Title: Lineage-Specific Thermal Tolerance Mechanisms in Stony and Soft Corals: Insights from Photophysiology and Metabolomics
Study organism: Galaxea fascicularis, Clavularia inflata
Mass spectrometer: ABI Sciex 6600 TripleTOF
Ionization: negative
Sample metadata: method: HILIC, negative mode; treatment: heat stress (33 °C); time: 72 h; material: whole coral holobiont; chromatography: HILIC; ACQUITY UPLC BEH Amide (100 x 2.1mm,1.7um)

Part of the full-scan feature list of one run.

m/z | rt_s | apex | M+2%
637.278 | 131 | 1.8e3 | -
541.260 | 132 | 1.9e4 | -
621.266 | 132 | 1.9e4 | 13
577.240 | 132 | 1.6e4 | -
165.055 | 132 | 9.8e3 | -
305.174 | 132 | 8.4e3 | -
993.530 | 132 | 7.8e3 | -
463.297 | 132 | 5.8e3 | -
807.485 | 132 | 5.7e3 | -
793.570 | 132 | 3.0e3 | -
935.562 | 132 | 2.3e3 | -
699.353 | 132 | 2.3e3 | -
934.549 | 132 | 2.0e3 | -
601.272 | 132 | 2.0e3 | -
339.177 | 132 | 1.9e3 | -
780.471 | 132 | 1.8e3 | -
1017.556 | 133 | 2.6e4 | -
437.283 | 133 | 1.5e4 | -
390.153 | 133 | 1.1e4 | -
558.394 | 133 | 9.4e3 | -
1020.546 | 133 | 8.7e3 | -
267.123 | 133 | 7.9e3 | -
265.107 | 133 | 6.4e3 | -
581.291 | 133 | 4.1e3 | -
1015.555 | 133 | 3.5e3 | -
790.534 | 133 | 3.3e3 | -
651.486 | 133 | 2.9e3 | -
147.044 | 133 | 2.2e3 | -
585.366 | 133 | 2.1e3 | -
904.572 | 133 | 2.0e3 | -
1022.558 | 133 | 1.9e3 | -
1017.566 | 133 | 2.5e4 | -
968.714 | 133 | 7.4e3 | 33
808.489 | 133 | 3.2e3 | -
929.515 | 133 | 2.7e3 | -
996.534 | 133 | 2.4e3 | -
835.568 | 133 | 2.4e3 | -
968.511 | 133 | 1.9e3 | -
833.505 | 133 | 1.8e3 | -
554.363 | 134 | 1.1e4 | -
141.055 | 134 | 1.0e4 | -
559.356 | 134 | 4.3e3 | -
899.610 | 134 | 3.7e3 | -
969.518 | 134 | 3.2e3 | -
553.515 | 134 | 2.0e3 | -
546.326 | 134 | 1.7e3 | -
909.629 | 134 | 1.6e3 | -
774.538 | 135 | 1.1e4 | -
997.547 | 135 | 1.1e4 | 28
835.529 | 135 | 6.9e3 | -
1019.563 | 135 | 5.5e3 | -
885.633 | 135 | 5.2e3 | -
910.613 | 135 | 4.4e3 | -
890.583 | 135 | 3.6e3 | -
939.600 | 135 | 3.3e3 | -
924.634 | 135 | 2.9e3 | -
863.557 | 135 | 2.7e3 | -
159.066 | 135 | 2.1e3 | -
971.529 | 135 | 1.6e3 | -
428.871 | 135 | 1.4e3 | -
878.619 | 135 | 2.0e4 | -
814.550 | 135 | 1.0e4 | -
532.381 | 135 | 9.6e3 | -
992.557 | 135 | 8.6e3 | -
904.585 | 135 | 6.6e3 | 94
876.604 | 135 | 3.3e3 | -
848.576 | 135 | 3.1e3 | -
954.673 | 135 | 3.0e3 | -
938.661 | 135 | 2.7e3 | -
522.284 | 135 | 2.0e3 | -
952.651 | 135 | 1.8e3 | -
880.630 | 136 | 1.9e4 | -
892.598 | 136 | 1.2e4 | -
921.556 | 136 | 1.0e4 | -
535.299 | 136 | 1.0e4 | -
822.563 | 136 | 8.9e3 | -
764.547 | 136 | 8.2e3 | -
748.146 | 136 | 4.7e3 | -
843.589 | 136 | 4.1e3 | -
928.583 | 136 | 3.8e3 | -
872.587 | 136 | 3.2e3 | -
983.620 | 136 | 2.2e3 | -
762.525 | 136 | 2.1e3 | -
970.526 | 136 | 1.5e3 | -
894.613 | 137 | 1.1e4 | -
530.364 | 137 | 2.3e3 | -
891.584 | 137 | 1.7e3 | -
902.570 | 137 | 1.4e4 | 23
720.206 | 137 | 9.7e3 | -
735.519 | 137 | 6.7e3 | -
911.572 | 137 | 5.4e3 | -
822.434 | 137 | 3.6e3 | -
914.544 | 137 | 3.4e3 | -
785.500 | 137 | 3.4e3 | -
159.029 | 137 | 2.5e3 | -
910.558 | 137 | 2.4e3 | -
528.349 | 137 | 2.2e3 | -
955.592 | 137 | 2.0e3 | -
924.567 | 137 | 1.8e3 | -
788.519 | 138 | 1.0e4 | -
734.509 | 138 | 8.6e3 | -
805.548 | 138 | 8.3e3 | -
790.537 | 138 | 6.9e3 | -
621.379 | 138 | 5.4e3 | -
836.562 | 138 | 5.3e3 | -
871.581 | 138 | 4.9e3 | -
709.509 | 138 | 4.7e3 | -
823.955 | 138 | 4.5e3 | -
768.529 | 138 | 4.1e3 | -
900.553 | 138 | 3.7e3 | -
837.583 | 138 | 3.3e3 | -
655.476 | 138 | 3.2e3 | -
969.538 | 138 | 2.1e3 | -
718.195 | 138 | 1.9e3 | -
763.484 | 138 | 1.7e3 | -
838.572 | 138 | 2.4e4 | -
681.481 | 138 | 1.2e4 | 15
767.540 | 138 | 1.1e4 | -
707.496 | 138 | 1.0e4 | -
809.576 | 138 | 9.9e3 | -
908.597 | 138 | 7.9e3 | -
521.284 | 138 | 7.9e3 | -
641.497 | 138 | 6.8e3 | -
926.638 | 138 | 6.5e3 | 39
739.513 | 138 | 5.2e3 | -
679.468 | 138 | 4.8e3 | -
671.504 | 138 | 4.5e3 | -
497.302 | 138 | 3.3e3 | -
705.481 | 138 | 2.2e3 | -
1070.646 | 138 | 2.1e3 | -
925.630 | 138 | 2.0e3 | -
479.274 | 138 | 1.9e3 | -
218.397 | 138 | 1.7e3 | -
794.565 | 139 | 2.1e4 | -
810.563 | 139 | 1.7e4 | -
764.533 | 139 | 1.6e4 | -
355.246 | 139 | 2.7e3 | -
968.598 | 139 | 2.5e3 | -
887.605 | 139 | 2.5e3 | -
694.474 | 139 | 2.5e3 | -
267.145 | 139 | 2.0e3 | -
504.349 | 139 | 1.7e3 | -
842.583 | 140 | 2.6e4 | -
796.550 | 140 | 8.0e3 | -
782.531 | 140 | 7.6e3 | -
909.585 | 140 | 5.4e3 | -
112.040 | 140 | 3.0e3 | -
673.488 | 140 | 2.8e3 | -
60.017 | 140 | 2.7e3 | -
239.127 | 140 | 1.8e3 | -
409.223 | 140 | 1.5e3 | -
529.257 | 140 | 1.5e3 | -
738.505 | 140 | 8.9e3 | 61
808.568 | 140 | 6.0e3 | -
884.594 | 140 | 5.0e3 | -
882.596 | 140 | 4.1e3 | -
698.517 | 140 | 3.3e3 | -
741.501 | 140 | 2.4e3 | -
413.253 | 140 | 2.2e3 | -
686.509 | 140 | 2.0e3 | -
756.574 | 140 | 1.7e3 | -
934.573 | 140 | 1.6e3 | -
234.088 | 140 | 1.4e3 | -
807.575 | 141 | 1.2e4 | -
886.610 | 141 | 5.3e3 | -
847.593 | 141 | 5.3e3 | -
907.568 | 141 | 3.4e3 | -
728.551 | 141 | 2.5e3 | -
848.586 | 141 | 2.4e3 | -
253.103 | 141 | 2.2e3 | -
674.482 | 141 | 1.6e3 | -
806.585 | 142 | 2.5e4 | -
353.231 | 142 | 1.7e4 | -
754.499 | 142 | 9.2e3 | 17
673.247 | 142 | 8.0e3 | 23
821.564 | 142 | 5.3e3 | -
507.268 | 142 | 4.8e3 | -
528.253 | 142 | 4.7e3 | -
347.133 | 142 | 2.7e3 | -
910.587 | 142 | 2.7e3 | -
669.491 | 142 | 2.5e3 | -
669.206 | 142 | 5.3e3 | -
197.030 | 142 | 5.1e3 | -
607.174 | 142 | 4.9e3 | -
604.256 | 142 | 4.0e3 | -
522.282 | 142 | 2.8e3 | -
545.285 | 142 | 2.6e3 | -
676.222 | 142 | 2.3e3 | -
945.514 | 142 | 2.3e3 | -
245.092 | 142 | 2.1e3 | -
730.567 | 142 | 1.8e3 | -
936.622 | 142 | 1.8e3 | -
1011.622 | 142 | 1.7e3 | -
776.573 | 143 | 2.3e4 | -
791.560 | 143 | 1.3e4 | -
174.994 | 143 | 5.1e3 | -
702.454 | 143 | 3.8e3 | -
1009.635 | 143 | 2.9e3 | -
857.632 | 143 | 2.9e3 | -
905.570 | 143 | 2.7e3 | -
